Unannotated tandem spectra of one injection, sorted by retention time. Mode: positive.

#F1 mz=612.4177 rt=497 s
612.4160 (1000)  505.3434 (64)  447.2948 (56)  340.2138 (55)  371.2333 (52)  61.9388 (45)  374.2597 (42)  456.7925 (42)  476.8527 (41)  172.1476 (40)  233.1009 (39)  334.2046 (39)  200.0508 (39)  444.2449 (38)  563.4737 (38)  136.0749 (37)  453.2689 (36)  254.2744 (36)  365.2256 (36)  418.2458 (35)  151.1514 (34)  235.9991 (34)  242.1461 (34)  200.0873 (33)  398.8048 (33)  287.2428 (33)  328.2319 (33)  340.2370 (33)

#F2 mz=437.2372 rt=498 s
437.2374 (1000)  184.8921 (168)  173.0982 (93)  144.9860 (88)  158.0817 (86)  139.0756 (84)  358.2127 (84)  397.2473 (79)  396.2607 (77)  383.3141 (74)  207.1042 (72)  239.0443 (72)  327.0086 (72)  111.1168 (71)  282.0613 (71)  216.1082 (69)  192.9621 (68)  149.0229 (65)  192.1346 (65)  154.0341 (64)  186.1098 (64)  435.2702 (64)  237.1793 (63)  343.1156 (63)  389.2682 (63)  158.0168 (62)  254.8929 (62)  369.7908 (62)

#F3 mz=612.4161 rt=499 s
612.4137 (1000)  389.2601 (75)  313.1976 (35)  371.2463 (34)  305.2093 (32)  217.2172 (31)  327.2299 (29)  117.0959 (26)  121.1069 (26)  267.0823 (26)  497.2244 (26)  225.1129 (26)  139.0733 (26)  158.0818 (24)  173.1323 (24)  285.8263 (24)  307.1153 (24)  155.1265 (23)  161.1254 (23)  356.8221 (23)  415.2065 (23)  138.9140 (22)  209.1116 (22)  391.2682 (22)  447.3020 (22)  610.3672 (22)  197.0203 (22)  294.2044 (22)

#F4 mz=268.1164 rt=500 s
102.0944 (1000)  101.0583 (970)  86.0596 (607)  156.0886 (556)  214.8681 (511)  210.0958 (504)  87.0397 (489)  180.1035 (489)  83.0473 (474)  170.1011 (474)  229.2174 (474)  186.1110 (467)  100.0817 (437)  195.0886 (422)  251.1870 (422)  112.0765 (407)  171.9156 (393)  172.8786 (393)  185.9851 (393)  213.1640 (393)  109.1060 (385)  164.1115 (385)  117.1066 (378)  178.0075 (378)  228.1382 (378)  132.9580 (370)  107.0869 (363)  200.1298 (363)

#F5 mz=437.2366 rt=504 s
437.2391 (1000)  184.8873 (146)  252.8748 (121)  235.0928 (92)  189.0827 (89)  215.8918 (78)  89.0072 (75)  189.1046 (73)  209.0884 (73)  254.1484 (73)  95.0806 (72)  268.1226 (72)  327.8392 (72)  173.1007 (70)  182.1499 (69)  354.0934 (69)  167.0529 (67)  203.0335 (66)  147.1143 (63)  191.0531 (61)  199.0397 (61)  234.0577 (61)  213.1144 (59)  253.0869 (59)  347.1257 (58)  217.0734 (56)  253.8781 (56)  324.1628 (56)

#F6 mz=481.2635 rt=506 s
481.2627 (1000)  181.1236 (333)  236.1269 (131)  158.0793 (128)  184.8888 (91)  343.2260 (91)  162.9057 (78)  479.2379 (75)  95.0856 (72)  295.1940 (69)  235.1205 (68)  208.1330 (67)  86.0817 (65)  169.0502 (60)  153.0587 (60)  301.1416 (59)  206.1156 (58)  218.0500 (58)  479.4417 (58)  264.1181 (56)  199.0175 (55)  137.1321 (54)  314.7846 (54)  479.3259 (54)  333.2351 (52)  365.8908 (52)  372.9205 (51)  478.2689 (51)

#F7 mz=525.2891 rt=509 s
525.2912 (1000)  522.6014 (146)  173.0746 (106)  186.1151 (85)  85.0318 (76)  253.8751 (66)  270.9555 (66)  135.1189 (64)  184.8895 (63)  156.0637 (62)  196.1757 (61)  244.1794 (60)  90.9816 (59)  151.0902 (59)  240.1273 (59)  328.0734 (59)  381.3357 (59)  474.7670 (59)  225.0800 (58)  399.2657 (58)  435.8592 (56)  180.0021 (55)  249.1025 (55)  299.1311 (55)  306.1753 (55)  312.1766 (55)  223.1872 (54)  162.9117 (53)

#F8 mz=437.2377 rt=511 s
437.2362 (1000)  435.2054 (64)  193.1637 (55)  215.2587 (55)  187.9856 (54)  212.9898 (54)  310.2025 (54)  381.2775 (53)  127.1101 (52)  156.0613 (52)  213.1175 (52)  184.8891 (51)  389.1074 (51)  243.7635 (49)  235.2302 (49)  295.1564 (49)  151.0048 (48)  158.0842 (47)  301.9639 (47)  369.2597 (47)  230.8424 (46)  313.2066 (45)  164.9146 (45)  210.0986 (45)  435.3076 (45)  201.0163 (44)  109.0271 (43)  303.9291 (43)

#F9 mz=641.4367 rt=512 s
641.4380 (1000)  447.2890 (47)  365.2485 (39)  83.0836 (38)  432.7607 (37)  427.9402 (32)  268.1262 (31)  283.2678 (31)  185.8893 (30)  284.0110 (30)  199.0203 (30)  284.8391 (30)  153.0932 (28)  409.2913 (28)  363.1166 (28)  371.2909 (28)  500.1942 (28)  639.4128 (28)  149.0594 (27)  162.1059 (26)  543.2878 (26)  180.9181 (26)  334.8519 (26)  138.8507 (25)  165.0857 (25)  449.2896 (25)  183.1145 (25)  186.1234 (25)

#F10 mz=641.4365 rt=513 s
641.4366 (1000)  389.2531 (45)  621.4166 (44)  429.2795 (33)  503.3248 (32)  175.1365 (31)  313.1988 (31)  505.3387 (31)  563.3965 (30)  504.3466 (29)  564.3816 (29)  447.3024 (27)  350.0881 (25)  560.3361 (24)  340.0297 (24)  633.5554 (24)  280.9709 (23)  561.3319 (23)  573.2365 (23)  133.0842 (22)  311.0856 (22)  622.4369 (22)  117.0906 (21)  361.3085 (21)  419.0922 (21)  636.5911 (21)  331.2042 (21)  277.2118 (21)

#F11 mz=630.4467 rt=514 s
447.2951 (1000)  505.3400 (617)  563.3784 (527)  331.2091 (514)  117.0903 (443)  389.2514 (441)  371.2344 (279)  175.1322 (252)  506.3370 (250)  387.2296 (246)  621.4187 (223)  429.2821 (213)  313.2031 (195)  619.4064 (176)  448.3000 (170)  431.2943 (158)  148.9904 (156)  167.0583 (156)  184.8876 (156)  507.3394 (156)  158.1469 (152)  180.8728 (148)  215.1523 (148)  307.7708 (148)  293.1604 (143)  97.0662 (139)  448.0662 (139)  504.3085 (139)

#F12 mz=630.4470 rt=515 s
447.2934 (1000)  389.2549 (742)  505.3350 (710)  117.0920 (534)  448.2920 (505)  175.1328 (456)  563.3765 (438)  332.2184 (355)  313.2008 (316)  184.8904 (288)  390.2557 (260)  564.3802 (237)  233.1780 (227)  561.3550 (213)  621.4250 (211)  389.2928 (207)  190.1754 (189)  449.3028 (189)  172.0957 (181)  622.4392 (181)  183.1579 (178)  562.3475 (178)  445.2785 (177)  87.0454 (174)  429.2804 (172)  255.1583 (158)  316.2151 (156)  546.3602 (154)

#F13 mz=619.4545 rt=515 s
540.0073 (1000)  558.0204 (897)  117.0901 (500)  413.9763 (434)  477.9886 (420)  289.9435 (376)  393.9757 (369)  184.8935 (282)  115.0730 (273)  617.4588 (264)  479.0078 (255)  252.1240 (218)  251.1843 (206)  285.9533 (193)  329.9639 (193)  309.9562 (188)  411.9771 (179)  269.9363 (177)  495.9848 (177)  477.3362 (170)  108.0854 (167)  314.0203 (167)  475.9974 (165)  87.0458 (163)  446.7146 (158)  157.1237 (156)  617.3961 (156)  320.3039 (154)

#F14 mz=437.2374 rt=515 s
437.2372 (1000)  121.1006 (127)  184.8917 (95)  163.1506 (94)  187.0061 (92)  371.2340 (77)  263.1728 (75)  118.9598 (69)  130.0881 (69)  142.9708 (67)  153.0491 (67)  158.0986 (67)  389.4022 (67)  135.0799 (66)  175.0025 (66)  176.9988 (66)  223.1610 (66)  219.1819 (65)  317.1685 (65)  140.1422 (63)  185.8878 (63)  379.2586 (62)  158.9981 (61)  249.1438 (61)  136.0752 (60)  198.0347 (60)  226.9482 (60)  281.2478 (60)

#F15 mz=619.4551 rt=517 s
540.0099 (1000)  477.9880 (637)  558.0181 (572)  353.9709 (461)  475.9935 (444)  108.0850 (393)  393.9688 (393)  292.9252 (352)  617.4648 (320)  125.9877 (314)  415.9844 (287)  289.9990 (282)  285.9511 (255)  541.0096 (244)  329.9557 (236)  289.9477 (230)  413.9846 (228)  215.1716 (217)  561.3440 (217)  177.8461 (209)  79.0657 (206)  394.0350 (206)  455.9876 (206)  481.2130 (206)  180.9264 (201)  87.0417 (198)  184.9107 (195)  422.7426 (195)

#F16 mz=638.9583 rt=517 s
505.3415 (1000)  389.2524 (847)  447.3048 (594)  372.2695 (529)  561.3581 (529)  331.2101 (477)  621.4380 (471)  430.8325 (447)  157.9296 (435)  146.0222 (424)  186.1182 (424)  182.0887 (418)  637.3888 (418)  301.1448 (412)  116.0765 (400)  96.9214 (394)  275.1309 (394)  558.4184 (394)  254.1026 (388)  175.0367 (382)  184.8856 (382)  408.9245 (382)  114.8931 (376)  233.1347 (376)  305.1473 (371)  564.3981 (359)  636.4032 (359)  117.0907 (353)

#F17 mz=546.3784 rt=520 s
546.3776 (1000)  434.2541 (330)  544.3599 (117)  435.2563 (110)  276.1585 (81)  489.3229 (77)  304.1159 (70)  378.2242 (63)  258.1534 (56)  377.1945 (56)  490.3212 (52)  436.2535 (50)  416.2414 (49)  323.1340 (48)  225.0768 (46)  322.1275 (45)  543.3871 (45)  235.1299 (43)  438.2151 (40)  447.3639 (39)  420.9867 (38)  489.4103 (37)  364.4060 (36)  248.1657 (36)  130.0971 (35)  185.8904 (35)  438.2484 (35)  197.1042 (34)

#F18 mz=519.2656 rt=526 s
519.2645 (1000)  363.1725 (119)  419.2352 (98)  307.1129 (52)  172.0995 (46)  287.1596 (43)  364.1779 (42)  154.0768 (39)  88.9307 (39)  475.2887 (39)  291.0193 (38)  280.2224 (36)  380.2781 (36)  362.8867 (34)  409.1730 (33)  475.3528 (33)  212.0886 (32)  400.9093 (32)  220.1132 (32)  147.0644 (31)  163.0786 (31)  132.0751 (31)  504.5488 (30)  322.1393 (29)  406.2124 (29)  517.3315 (29)  269.1729 (29)  406.2658 (29)

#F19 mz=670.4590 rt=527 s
670.4600 (1000)  172.0986 (107)  447.2915 (79)  331.2169 (55)  389.2644 (54)  315.2119 (53)  421.2628 (43)  520.2748 (41)  295.0823 (41)  313.1987 (38)  563.3860 (37)  159.1413 (35)  250.1650 (35)  301.1400 (35)  186.1223 (34)  362.2119 (34)  660.4191 (34)  505.3442 (33)  611.4052 (32)  157.1041 (32)  211.1437 (32)  164.9126 (31)  300.2025 (31)  503.3195 (31)  184.8916 (31)  233.1685 (30)  253.1576 (30)  519.2595 (30)

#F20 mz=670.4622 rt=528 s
670.4630 (1000)  505.3291 (37)  172.0999 (35)  667.4151 (33)  184.8933 (25)  389.2558 (24)  332.2153 (23)  621.4138 (21)  622.4399 (20)  560.3340 (19)  564.3875 (19)  361.2063 (19)  519.2880 (17)  388.2514 (17)  186.1286 (17)  351.2065 (17)  117.0944 (16)  215.1608 (16)  186.1682 (16)  299.2120 (16)  355.2637 (16)  251.1254 (15)  280.1565 (15)  303.1537 (15)  74.9512 (15)  608.4394 (15)  271.2648 (15)  507.3534 (15)

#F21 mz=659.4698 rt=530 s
447.2990 (1000)  505.3363 (881)  389.2542 (812)  331.2089 (592)  621.4227 (482)  117.0907 (458)  563.3846 (386)  383.2263 (330)  390.2552 (325)  519.2709 (285)  487.3349 (280)  255.1596 (273)  233.1730 (253)  445.2869 (249)  157.1268 (247)  175.1381 (244)  619.4096 (244)  314.2035 (238)  620.2096 (226)  115.0746 (224)  313.1976 (211)  488.3354 (206)  291.2199 (200)  506.3370 (188)  332.2124 (186)  541.3417 (182)  330.2065 (177)  561.3541 (177)

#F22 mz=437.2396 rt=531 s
437.2411 (1000)  147.0817 (109)  331.2010 (91)  184.8932 (88)  252.8777 (88)  369.2468 (84)  199.0328 (82)  332.2545 (82)  420.2469 (80)  87.0424 (77)  291.1269 (76)  301.2996 (75)  115.9614 (73)  76.0065 (70)  165.0357 (70)  207.0111 (70)  213.1073 (70)  435.3956 (69)  389.3492 (68)  390.2793 (68)  237.0706 (67)  114.1300 (65)  253.8847 (65)  303.1207 (65)  371.2472 (65)  389.2276 (65)  155.0409 (64)  174.9875 (64)

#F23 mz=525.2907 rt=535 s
525.2912 (1000)  236.1341 (141)  173.0987 (119)  184.8850 (115)  162.9063 (100)  182.9025 (99)  523.2729 (97)  522.2758 (95)  150.0954 (94)  265.1341 (92)  185.8880 (90)  264.1176 (90)  521.4993 (87)  320.8594 (86)  481.3311 (83)  83.0874 (81)  159.0458 (79)  252.8806 (79)  439.8440 (77)  455.3504 (77)  413.0878 (75)  315.1594 (73)  222.0993 (71)  280.9814 (71)  126.1039 (70)  177.1206 (70)  363.2576 (70)  90.0005 (68)

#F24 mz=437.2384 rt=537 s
437.2384 (1000)  252.8756 (98)  184.8907 (76)  147.1220 (73)  162.0784 (66)  142.0856 (64)  435.2236 (64)  214.9325 (62)  172.9783 (61)  345.2478 (59)  241.1207 (58)  251.1244 (54)  169.1047 (53)  186.1074 (53)  213.1063 (53)  422.1869 (53)  268.0875 (52)  301.1420 (52)  380.3240 (52)  180.8302 (51)  392.3340 (51)  162.1315 (50)  268.1201 (50)  366.2679 (49)  148.9771 (48)  343.3040 (48)  380.1263 (48)  154.1627 (47)

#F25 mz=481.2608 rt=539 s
481.2614 (1000)  113.1306 (110)  172.0963 (105)  478.3318 (94)  73.9949 (84)  95.0511 (79)  376.8020 (73)  339.2147 (64)  198.9548 (63)  473.5356 (61)  179.0904 (60)  346.2028 (60)  246.1298 (59)  475.2977 (58)  201.8928 (57)  96.0908 (56)  187.9684 (55)  215.0244 (55)  389.8274 (55)  366.0107 (54)  436.3844 (54)  275.1158 (53)  253.2947 (52)  202.8996 (51)  460.2892 (51)  286.7498 (50)  225.1386 (50)  205.1312 (49)

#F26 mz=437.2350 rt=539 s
437.2375 (1000)  184.8891 (92)  186.1159 (89)  435.3033 (84)  169.0054 (75)  276.1455 (63)  304.8189 (62)  189.0847 (59)  201.0943 (59)  121.1020 (55)  164.9189 (54)  366.2274 (54)  228.1431 (53)  133.0628 (53)  86.0591 (52)  168.8452 (52)  245.0644 (52)  165.0032 (51)  199.0053 (51)  252.8768 (51)  216.9642 (50)  313.2508 (50)  337.3502 (50)  352.3063 (50)  367.8879 (50)  361.1288 (49)  295.9000 (48)  399.4188 (48)

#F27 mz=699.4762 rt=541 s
699.4751 (1000)  520.9511 (57)  184.8907 (52)  505.3340 (46)  447.2930 (40)  563.3746 (37)  635.9510 (37)  621.4214 (32)  230.9411 (32)  254.1196 (31)  311.3155 (29)  329.1747 (29)  158.9620 (29)  387.2377 (29)  150.0749 (28)  320.1490 (28)  351.0018 (28)  163.0455 (28)  134.0942 (27)  189.0137 (27)  291.2232 (27)  462.3218 (26)  665.3681 (26)  117.0868 (26)  560.3842 (25)  672.7516 (25)  288.1587 (25)  187.1219 (24)

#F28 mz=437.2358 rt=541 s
437.2335 (1000)  184.8865 (146)  117.0695 (86)  185.1167 (82)  202.1076 (79)  279.2362 (78)  101.0600 (77)  205.1370 (72)  144.0010 (71)  259.9885 (70)  111.1122 (68)  178.8538 (68)  212.0906 (65)  327.2193 (64)  421.2740 (63)  164.9188 (62)  241.8791 (62)  338.3332 (62)  205.0032 (60)  208.9813 (59)  389.2274 (59)  121.0277 (58)  267.9395 (58)  172.0995 (57)  210.9197 (57)  151.0799 (56)  252.8746 (56)  331.2662 (56)

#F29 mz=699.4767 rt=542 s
699.4770 (1000)  117.0909 (44)  621.4134 (39)  697.4203 (28)  447.2912 (28)  692.7584 (27)  505.3282 (26)  448.2928 (24)  352.7916 (23)  283.2632 (23)  146.0164 (22)  302.2079 (22)  165.0492 (22)  233.1782 (22)  246.0893 (22)  628.5285 (21)  600.5213 (21)  622.5129 (21)  347.2059 (20)  563.3729 (20)  687.3226 (20)  346.2695 (20)  397.7442 (20)  675.0839 (20)  187.1191 (20)  367.2173 (20)  389.2624 (20)  427.0997 (20)

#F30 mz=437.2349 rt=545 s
437.2347 (1000)  369.2542 (113)  185.8900 (99)  221.1478 (97)  174.1032 (96)  79.0546 (91)  198.0671 (90)  168.1177 (87)  97.1009 (85)  151.0139 (81)  241.0080 (81)  259.1493 (81)  179.1011 (79)  184.0995 (74)  120.0804 (73)  184.8847 (73)  191.0304 (73)  268.1260 (73)  366.3075 (73)  163.0074 (72)  177.1220 (72)  248.0140 (72)  247.1351 (70)  251.1228 (70)  162.9415 (69)  262.9326 (69)  397.9940 (69)  165.1642 (68)

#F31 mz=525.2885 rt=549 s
525.2861 (1000)  522.6054 (116)  127.0759 (109)  185.8912 (102)  184.8882 (76)  183.1030 (69)  523.5961 (69)  223.1745 (66)  107.0699 (59)  116.0694 (59)  172.1025 (59)  109.1014 (55)  307.3021 (55)  190.9036 (52)  213.1079 (52)  225.0701 (52)  158.0761 (50)  319.2996 (50)  192.9033 (49)  150.0895 (48)  199.0952 (48)  240.0863 (48)  241.1007 (48)  254.0832 (48)  345.7112 (47)  183.0659 (45)  352.8813 (45)  523.3267 (45)

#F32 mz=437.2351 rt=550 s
437.2358 (1000)  184.8893 (92)  147.1259 (62)  80.9696 (56)  108.0450 (56)  435.3389 (55)  275.7131 (50)  172.0932 (49)  177.1617 (49)  338.0224 (49)  151.0261 (48)  183.1621 (48)  136.1300 (48)  104.9862 (46)  166.0928 (46)  254.1029 (46)  339.2918 (46)  203.0752 (45)  236.1997 (45)  371.1590 (45)  164.9854 (44)  208.1832 (44)  325.2338 (44)  401.2924 (44)  139.1149 (43)  170.0045 (43)  214.1102 (43)  249.1862 (43)

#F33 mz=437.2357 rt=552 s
437.2368 (1000)  172.0933 (94)  233.2061 (94)  216.1452 (86)  268.1099 (84)  333.7818 (82)  151.1043 (78)  267.1234 (70)  329.1602 (65)  378.6797 (65)  93.9844 (64)  421.3678 (64)  156.1451 (62)  198.0765 (62)  254.0973 (62)  182.8959 (60)  239.0555 (60)  106.0357 (59)  237.1477 (59)  265.2520 (59)  295.1483 (59)  435.2202 (59)  266.9544 (58)  313.2052 (57)  107.0843 (56)  342.2273 (56)  389.2882 (56)  391.2771 (56)

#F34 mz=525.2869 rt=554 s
525.2881 (1000)  522.6087 (113)  184.8868 (86)  172.1063 (83)  346.7850 (82)  523.5980 (66)  163.0836 (56)  341.2022 (55)  109.1014 (52)  208.0800 (52)  353.7893 (52)  87.0412 (51)  252.8786 (50)  316.2274 (50)  444.7041 (50)  523.2825 (49)  158.9420 (48)  344.8691 (48)  433.2387 (48)  370.2061 (47)  86.0592 (44)  281.1361 (44)  137.0617 (44)  158.0836 (44)  200.0837 (44)  523.4359 (44)  132.0079 (43)  183.1702 (43)

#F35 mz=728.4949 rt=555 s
728.4966 (1000)  311.1121 (60)  117.0868 (59)  505.3316 (45)  190.9096 (44)  569.3189 (44)  446.7059 (43)  322.9115 (41)  445.1318 (41)  671.4519 (39)  186.1284 (36)  622.4139 (36)  389.2515 (35)  173.0975 (34)  649.5223 (34)  691.1586 (34)  563.3807 (33)  158.0811 (32)  252.8840 (32)  666.4608 (32)  290.7832 (31)  255.1712 (31)  550.6634 (31)  649.4717 (31)  130.0873 (30)  175.1382 (30)  726.3638 (30)  215.0644 (29)

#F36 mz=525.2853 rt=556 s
525.2884 (1000)  184.8873 (382)  522.6039 (106)  311.2033 (100)  158.0886 (97)  387.2451 (96)  455.3431 (94)  523.6006 (94)  187.1192 (90)  97.0970 (88)  478.2843 (88)  190.8944 (86)  191.0195 (86)  257.8870 (84)  301.1377 (84)  289.2835 (82)  311.1262 (81)  107.0843 (80)  163.1065 (80)  388.2570 (80)  186.1063 (78)  227.1116 (78)  286.8274 (78)  344.7584 (78)  478.5365 (78)  192.1347 (77)  273.9764 (77)  432.4033 (77)

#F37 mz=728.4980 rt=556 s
728.4950 (1000)  306.1709 (80)  311.1106 (68)  195.0001 (58)  447.2993 (54)  117.0904 (42)  505.3280 (42)  446.7054 (38)  200.8744 (36)  671.4767 (36)  274.2197 (35)  695.8063 (35)  154.9698 (35)  621.4213 (35)  563.5936 (35)  157.1232 (34)  725.9185 (33)  551.5168 (32)  722.0996 (32)  232.0236 (32)  462.2017 (31)  141.1573 (30)  343.7696 (30)  255.2122 (30)  275.0861 (30)  284.8133 (30)  287.1504 (29)  659.2390 (29)

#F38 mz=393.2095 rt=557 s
393.2091 (1000)  172.0948 (164)  391.2006 (151)  83.0505 (99)  149.0215 (97)  192.0813 (93)  349.1939 (93)  261.1016 (88)  374.2210 (88)  188.1019 (86)  366.1855 (86)  109.0639 (82)  339.1634 (82)  139.1218 (81)  236.1567 (81)  152.0453 (79)  189.0048 (79)  161.1271 (78)  187.0428 (74)  324.1447 (74)  198.0977 (71)  165.1334 (70)  331.2682 (70)  211.0524 (68)  226.0673 (68)  391.3594 (68)  389.8312 (67)  178.1445 (66)

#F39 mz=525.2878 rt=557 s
525.2856 (1000)  522.5914 (116)  523.5878 (116)  190.9057 (98)  184.8853 (96)  387.2541 (93)  487.0705 (79)  347.0206 (71)  96.0499 (69)  328.0538 (68)  329.2414 (68)  422.8319 (68)  173.1314 (67)  355.1625 (64)  189.0354 (63)  95.0860 (62)  101.0600 (62)  239.0861 (62)  121.0647 (61)  469.8399 (61)  175.1223 (60)  249.1389 (60)  282.1333 (58)  161.1347 (57)  223.1179 (57)  300.0070 (57)  126.0627 (56)  165.0484 (55)

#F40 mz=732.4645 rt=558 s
732.4653 (1000)  729.4933 (740)  728.9965 (582)  672.4462 (290)  729.9949 (242)  306.1686 (216)  728.4958 (169)  730.4993 (140)  730.4441 (138)  159.0821 (120)  560.3184 (110)  728.2988 (87)  260.1652 (85)  537.4817 (84)  304.1872 (82)  413.2336 (82)  194.9986 (81)  288.1628 (79)  324.1801 (78)  674.4579 (77)  621.3338 (75)  612.4084 (73)  471.3358 (73)  366.1922 (69)  649.4850 (68)  383.2339 (65)  639.0113 (65)  729.2475 (64)

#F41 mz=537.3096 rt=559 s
537.3076 (1000)  181.1196 (333)  497.2745 (331)  535.3489 (293)  236.1298 (265)  535.3177 (260)  208.1361 (233)  442.2209 (183)  363.1578 (134)  175.0169 (120)  435.7820 (120)  329.2534 (118)  286.8167 (117)  284.2974 (113)  283.2593 (112)  162.1353 (110)  186.1159 (110)  205.0854 (110)  474.4871 (110)  182.1222 (106)  238.1340 (103)  179.0662 (101)  275.1350 (101)  417.4184 (99)  151.0698 (94)  158.0783 (94)  312.3153 (94)  315.1849 (94)

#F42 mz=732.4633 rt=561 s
732.4651 (1000)  728.9927 (598)  260.1648 (562)  729.4990 (342)  729.9996 (253)  306.1683 (222)  730.4622 (215)  672.4378 (208)  284.8137 (186)  249.1100 (179)  127.0511 (173)  276.1684 (168)  728.4982 (153)  288.1583 (142)  279.1495 (131)  612.4139 (128)  279.1229 (119)  304.1555 (119)  562.3176 (112)  230.9951 (111)  426.0319 (111)  384.1991 (109)  307.1802 (108)  387.2802 (108)  168.1329 (106)  649.3036 (106)  366.1983 (105)  415.3095 (105)

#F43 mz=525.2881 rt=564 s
525.2864 (1000)  274.9510 (81)  172.0985 (79)  91.0579 (73)  522.5937 (66)  439.8443 (65)  523.6069 (56)  441.6907 (55)  193.0026 (51)  480.2117 (51)  170.9621 (49)  226.9047 (49)  155.0663 (48)  254.9297 (47)  173.0529 (46)  262.1498 (46)  173.1000 (46)  199.0922 (46)  165.1334 (45)  217.0786 (45)  445.3998 (45)  154.0457 (44)  217.0462 (44)  323.2042 (44)  465.3224 (44)  523.7311 (43)  448.8423 (43)  523.1791 (43)

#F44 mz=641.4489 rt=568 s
477.3155 (1000)  641.4520 (390)  413.2545 (222)  365.1908 (215)  478.3190 (195)  479.3189 (195)  472.2530 (191)  388.2505 (158)  529.3157 (138)  396.2827 (132)  124.0510 (128)  345.4118 (126)  584.3904 (126)  205.1712 (110)  206.1375 (110)  249.1014 (110)  424.2913 (110)  638.4871 (110)  448.5225 (108)  52.9347 (105)  212.0471 (101)  311.1856 (99)  123.1185 (96)  186.1116 (96)  190.1166 (96)  261.1596 (96)  233.1181 (95)  90.9736 (93)

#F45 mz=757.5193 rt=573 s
757.5160 (1000)  117.0932 (82)  755.4462 (64)  700.5139 (59)  447.2883 (58)  172.1014 (51)  679.4532 (51)  613.3470 (50)  331.2169 (48)  344.7745 (48)  343.7515 (47)  254.1072 (45)  737.5065 (45)  731.3117 (43)  372.2492 (42)  735.7803 (41)  273.1788 (40)  424.1185 (40)  218.9129 (40)  677.4982 (40)  735.1819 (40)  529.1865 (39)  207.1434 (38)  235.1652 (38)  121.0999 (36)  244.1534 (35)  346.7968 (35)  684.3400 (35)

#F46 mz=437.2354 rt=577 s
437.2353 (1000)  109.0989 (98)  211.0901 (57)  435.2299 (56)  195.1470 (54)  187.1165 (52)  356.1300 (52)  287.1305 (50)  278.2307 (49)  189.0876 (47)  158.1011 (45)  389.3825 (45)  163.1497 (42)  227.2015 (42)  177.0918 (41)  374.3714 (41)  185.8867 (41)  194.0868 (41)  205.2054 (41)  167.0293 (40)  172.1029 (40)  288.2195 (40)  305.2184 (39)  167.1012 (38)  169.0856 (38)  170.0149 (38)  210.0805 (38)  211.1104 (38)

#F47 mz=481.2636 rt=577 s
481.2596 (1000)  254.0994 (105)  184.8899 (84)  172.0991 (78)  437.3548 (69)  107.9675 (68)  91.0571 (61)  98.0218 (61)  121.0977 (61)  345.2310 (61)  215.2520 (60)  479.3422 (59)  478.9019 (58)  232.1329 (57)  479.2439 (56)  165.9622 (54)  150.0506 (53)  185.1097 (52)  233.1394 (52)  218.1460 (50)  301.2861 (50)  222.1897 (50)  225.0344 (49)  421.3639 (49)  182.0474 (48)  340.2446 (48)  291.1460 (47)  206.0862 (46)

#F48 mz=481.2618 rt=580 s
481.2629 (1000)  240.0803 (93)  172.0955 (87)  93.0713 (74)  109.1056 (70)  479.3710 (69)  343.2176 (68)  311.1264 (62)  205.0831 (58)  273.2237 (57)  119.0936 (55)  189.0112 (55)  173.1395 (54)  184.8870 (53)  198.0785 (53)  209.2229 (52)  436.2896 (50)  162.1307 (49)  282.8253 (48)  301.1414 (48)  335.1235 (48)  228.1164 (47)  367.2215 (47)  432.3582 (47)  478.3759 (47)  159.1101 (46)  345.2090 (45)  397.3325 (45)

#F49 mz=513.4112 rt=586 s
513.4133 (1000)  298.1752 (46)  202.1276 (42)  452.8019 (41)  148.9618 (40)  251.0475 (39)  147.1188 (39)  268.1382 (39)  273.8187 (39)  283.2568 (38)  349.1573 (36)  373.2993 (36)  172.0893 (36)  277.1841 (36)  165.1260 (35)  471.4277 (35)  315.1434 (33)  284.8199 (33)  442.9707 (32)  188.8800 (32)  250.8712 (32)  484.2590 (32)  494.9425 (32)  511.4083 (32)  229.1263 (31)  293.2529 (31)  361.0878 (31)  457.3987 (31)

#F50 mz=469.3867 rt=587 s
469.3857 (1000)  467.5373 (54)  254.0991 (50)  252.8712 (39)  427.1616 (37)  172.0965 (36)  158.0786 (34)  165.0493 (33)  291.1324 (32)  214.1015 (28)  408.8257 (27)  107.0700 (26)  165.1336 (26)  133.1042 (26)  173.1080 (26)  304.2582 (26)  467.8562 (26)  351.7695 (26)  224.9628 (25)  241.0822 (25)  332.9653 (25)  452.4380 (25)  95.0861 (24)  184.8884 (24)  187.9931 (24)  214.2470 (24)  184.9151 (24)  279.2662 (24)

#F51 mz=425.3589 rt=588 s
425.3604 (1000)  172.1009 (111)  184.8901 (100)  423.2208 (71)  155.0293 (67)  158.0843 (66)  415.8652 (66)  111.1164 (62)  183.1595 (62)  145.8988 (58)  177.1644 (57)  249.2585 (57)  281.2628 (57)  97.9391 (56)  343.1941 (56)  161.0919 (55)  111.0933 (54)  126.0629 (54)  137.1315 (54)  171.1390 (53)  309.2392 (53)  380.1783 (52)  184.9799 (50)  195.1961 (50)  193.1906 (49)  229.2014 (49)  185.9978 (48)  191.1734 (48)

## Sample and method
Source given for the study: environmental samples
MS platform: maXis
Preparation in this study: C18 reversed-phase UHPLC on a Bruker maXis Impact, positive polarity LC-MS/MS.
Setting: cave
Material: bacterial isolate
Study: Cave Bacteria Metabolic Profiling
